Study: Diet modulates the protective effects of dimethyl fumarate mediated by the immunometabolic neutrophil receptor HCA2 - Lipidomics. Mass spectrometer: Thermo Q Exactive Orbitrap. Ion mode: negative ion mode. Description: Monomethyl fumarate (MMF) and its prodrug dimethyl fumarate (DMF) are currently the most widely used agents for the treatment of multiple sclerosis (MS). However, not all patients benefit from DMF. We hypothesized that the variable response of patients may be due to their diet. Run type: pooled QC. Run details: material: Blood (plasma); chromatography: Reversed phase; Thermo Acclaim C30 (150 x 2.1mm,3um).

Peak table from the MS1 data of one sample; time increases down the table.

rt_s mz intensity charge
418 686.5213 2.6e5 1
418 890.5176 2.0e5 1
418 958.5049 1.5e5 -
418 981.4533 6.2e4 -
418 1094.4775 6.1e4 -
418 777.4936 6.0e4 -
420 1516.8356 4.6e5 1
420 900.5265 3.3e5 -
420 968.5130 2.5e5 -
420 816.5407 2.2e5 -
420 762.5071 2.1e5 1
420 1472.8291 1.8e5 1
420 806.4968 1.7e5 1
420 1289.7578 1.7e5 1
420 1036.5004 1.6e5 -
420 1063.4431 4.7e4 -
420 1256.4667 4.0e4 -
422 1191.7705 2.6e5 1
422 994.4466 1.3e5 1
422 718.5477 1.2e5 -
422 925.5058 1.1e5 -
422 1189.7559 9.5e4 1
422 1076.4577 4.5e4 -
422 311.2016 4.3e4 -
422 872.4979 4.2e4 -
425 1506.7534 7.1e5 1
425 966.5478 4.6e5 1
425 915.5989 4.5e5 1
425 790.4852 3.8e5 1
425 969.6098 2.7e5 1
425 858.4730 2.6e5 -
425 1574.7400 2.2e5 1
425 838.5395 2.2e5 1
425 926.4610 2.1e5 1
425 1034.5362 2.0e5 1
425 652.4558 1.8e5 -
425 1102.5232 1.5e5 1
425 736.5216 1.0e5 -
425 1120.4946 9.3e4 1
425 1188.4816 8.6e4 -
425 1170.5097 8.2e4 -
425 378.1531 7.9e4 -
425 531.4415 7.9e4 -
425 1305.6965 6.7e4 -
425 768.4822 5.9e4 -
425 294.1792 4.5e4 -
425 1009.4703 3.9e4 -
425 409.3111 3.6e4 -
427 749.5459 5.5e5 1
427 916.5329 3.6e5 1
427 984.5204 2.3e5 1
427 689.5237 2.2e5 -
427 789.5279 2.2e5 -
427 1052.5082 1.6e5 1
427 481.4262 1.3e5 1
427 792.5394 9.6e4 -
427 1007.4695 5.6e4 -
429 949.5128 6.7e5 1
429 1446.1004 1.7e5 1
429 1514.0872 1.3e5 1
429 789.5770 1.3e5 -
429 759.5676 1.1e5 -
429 803.5087 1.1e5 1
429 735.5213 9.3e4 -
429 843.5583 8.8e4 -
429 1582.0722 8.7e4 1
429 686.4751 8.6e4 -
429 600.4667 7.9e4 -
429 959.4685 7.7e4 -
429 913.4665 7.6e4 -
429 966.5001 7.1e4 -
429 963.5274 6.9e4 -
429 1095.4445 6.3e4 -
429 871.4965 6.1e4 -
432 688.4925 6.2e5 1
432 1017.5005 3.8e5 1
432 1085.4874 2.7e5 1
432 844.5130 2.3e5 1
432 816.5015 2.1e5 1
432 1153.4746 1.8e5 1
432 884.4889 1.5e5 -
432 1235.6888 1.5e5 -
432 952.4768 1.1e5 -
432 1221.4623 9.8e4 -
432 1289.4511 7.5e4 -
432 1020.4628 7.1e4 -
432 316.9474 3.7e4 -
435 1167.7011 6.7e5 1
435 1474.8278 5.0e5 1
435 1151.7066 4.5e5 1
435 794.4989 2.5e5 1
435 645.5104 2.0e5 1
435 678.4717 6.0e4 -
435 841.6449 4.6e4 -
435 1499.0816 3.9e4 -
437 738.5089 7.6e5 1
437 866.5172 6.0e5 1
437 670.5268 4.3e5 1
437 934.5050 3.6e5 1
437 1002.4928 2.7e5 1
